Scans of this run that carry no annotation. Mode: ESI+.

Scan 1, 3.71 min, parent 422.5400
131.0006:100 149.0130:88 167.0226:74 221.0350:64 277.0611:63 203.0209:32 239.0398:21 275.0809:17 98.9743:16 178.0040:16 278.0644:15

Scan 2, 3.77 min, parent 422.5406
131.0000:100 149.0122:77 221.0347:50 277.0583:49 167.0225:46 203.0217:21 185.0118:21 202.1090:18 239.0456:15 137.0624:14 171.0742:13 278.0648:13

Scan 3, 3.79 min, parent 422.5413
123.0445:100 165.0552:85 215.0599:38 149.0119:16 216.0640:16 221.0347:14 131.0012:12 285.0617:12 179.0470:11 167.0226:10 202.1078:9 277.0617:9 211.0930:8 166.0565:8

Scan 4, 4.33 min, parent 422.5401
149.0123:100 347.0211:76 131.0009:74 349.0632:65 167.0238:58 221.0329:58 331.0506:48 107.0481:31 277.0578:26 329.0150:23 244.9695:21 275.0930:20 348.0175:20 203.0252:18

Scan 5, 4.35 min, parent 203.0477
107.0485:100 139.0065:11 188.9868:10 108.0521:9 181.0157:8 149.0120:8 105.0435:7 201.0068:6 179.0016:6 182.9986:6 131.0004:5 199.0297:5 164.9861:5 77.0376:5

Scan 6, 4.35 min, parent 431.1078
331.0506:100 107.0489:95 349.0598:81 169.0502:28 313.0408:24 332.0523:20 275.0920:19 243.0169:16 225.0083:12 295.0279:10 350.0565:10 108.0529:9 201.0074:7 202.1094:6

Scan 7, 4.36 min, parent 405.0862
331.0504:100 349.0606:94 313.0395:29 332.0547:20 243.0200:13 225.0080:10 107.0478:9 350.0667:8 314.0382:6 123.1140:6 275.0902:6 239.0452:5

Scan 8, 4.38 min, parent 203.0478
107.0482:100 131.0018:13 201.0074:9 149.0129:8 98.9729:7 167.0231:7 157.0168:6 193.0023:6 175.0277:6 105.0447:6 108.0523:6 163.0047:5 199.0282:5 144.9962:5

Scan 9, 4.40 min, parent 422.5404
149.0135:100 131.0014:73 167.0229:46 277.0646:44 221.0342:43 107.0479:38 98.9748:28 203.0215:28 331.0517:28 239.0484:19 349.0536:16 347.0232:16 332.0535:15 202.1071:15

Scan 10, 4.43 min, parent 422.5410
149.0106:100 131.0025:89 167.0223:78 221.0334:58 203.0234:32 107.0477:23 202.1116:21 393.9685:21 98.9737:18 81.0688:18 277.0605:18 112.9884:18 193.0530:17 174.9951:17

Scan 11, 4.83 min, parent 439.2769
439.2787:100 221.0335:12 239.0461:8 131.0003:5 203.0177:4

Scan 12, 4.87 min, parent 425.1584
181.0498:100 149.0132:95 167.0211:81 131.0002:76 239.0459:65 425.1572:48 287.0887:44 107.0484:42 203.0221:38 182.0532:36 163.0396:36 112.9897:34 221.0358:30 108.0537:27

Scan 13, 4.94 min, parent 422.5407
167.0215:100 149.0126:97 131.0013:96 221.0349:56 98.9740:40 203.0231:36 277.0645:31 377.0133:18 239.0437:16 116.9843:16 143.0948:14 202.1048:14 413.9753:14

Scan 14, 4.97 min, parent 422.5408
131.0014:100 149.0117:100 167.0237:61 393.9678:25 221.0357:24 98.9729:18 223.0455:17 100.9918:17 277.0617:16 112.9900:15 239.0478:14 203.0222:13

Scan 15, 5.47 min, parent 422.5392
149.0135:100 131.0014:71 167.0214:51 277.0630:20 239.0470:19 202.1069:18 98.9685:15 311.9485:13

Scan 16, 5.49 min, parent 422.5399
131.0004:100 149.0117:63 203.0275:38 167.0235:33 277.0610:21 98.9740:21 221.0355:19 116.9848:18 330.9914:18 393.9795:18 185.0345:16 223.0484:16

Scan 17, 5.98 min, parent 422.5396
149.0119:100 131.0028:76 221.0345:45 167.0242:43 239.0429:37 112.9907:26 118.9996:20 203.0224:19

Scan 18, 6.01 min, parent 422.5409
149.0126:100 167.0230:77 131.0007:75 112.9913:27 221.0314:26 239.0386:23 151.0076:19 259.0106:17 98.9767:16 223.0488:16

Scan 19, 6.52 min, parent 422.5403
149.0136:100 167.0230:96 131.0011:72 277.0628:26

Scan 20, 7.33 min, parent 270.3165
270.3169:100 149.0110:18 131.0008:15 167.0230:9 71.0833:9 85.0993:7 177.0060:6 195.0209:4

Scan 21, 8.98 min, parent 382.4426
382.4416:100 203.0533:4

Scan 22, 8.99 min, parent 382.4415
382.4406:100 135.0024:5

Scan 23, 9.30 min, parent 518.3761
361.1943:100 417.2564:50 305.1313:29 362.1955:27 473.3183:26 418.2582:18 249.0693:6 306.1371:5 205.0716:4 474.3228:4 135.0048:4 189.0759:4

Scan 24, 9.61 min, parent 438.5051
438.5044:100 135.0014:5

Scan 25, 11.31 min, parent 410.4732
410.4721:100 135.0019:13 184.9782:6 207.0224:4

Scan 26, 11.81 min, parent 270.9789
135.0025:100 132.9869:14 230.1389:13 203.0519:10 184.9769:6 205.0669:6 116.9698:5 136.0033:4

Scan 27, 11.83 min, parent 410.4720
410.4726:100 184.9807:13 135.0029:13 158.1926:4 205.0728:4 179.0304:4

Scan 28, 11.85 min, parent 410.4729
410.4726:100 184.9785:28 135.0013:13 205.0688:7 207.0222:5 132.9841:5

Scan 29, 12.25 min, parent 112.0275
90.9467:100 57.9340:75 101.9471:67 72.9346:59 99.9467:51 97.0072:50 106.0126:45 93.0193:39 98.0060:36 103.9441:28 59.9289:27 100.9423:24 92.9466:23 98.9723:22

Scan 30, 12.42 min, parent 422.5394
149.0127:100 131.0013:54 167.0234:46 164.9833:24 265.9189:21 291.9354:17 252.9085:16 247.9068:15 413.9812:14 329.9618:14 100.9908:12 287.9462:12 151.0100:12 197.8919:12

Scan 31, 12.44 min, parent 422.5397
149.0115:100 131.0003:53 167.0226:36 331.9557:19 247.9339:14 393.9703:12 295.9275:12 248.9127:11 289.9359:11 351.9615:10 241.8880:10 98.9762:9

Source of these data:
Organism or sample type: Malus domestica
Acquired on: maXis
Preparation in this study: Methanol-water or ethanol-water extraction with internal standards (sulfa drugs); C18 reversed-phase UHPLC, Bruker maXis Impact QTOF, positive electrospray, LC-MS/MS.
Sample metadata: strain: Fuji; material: apple cider
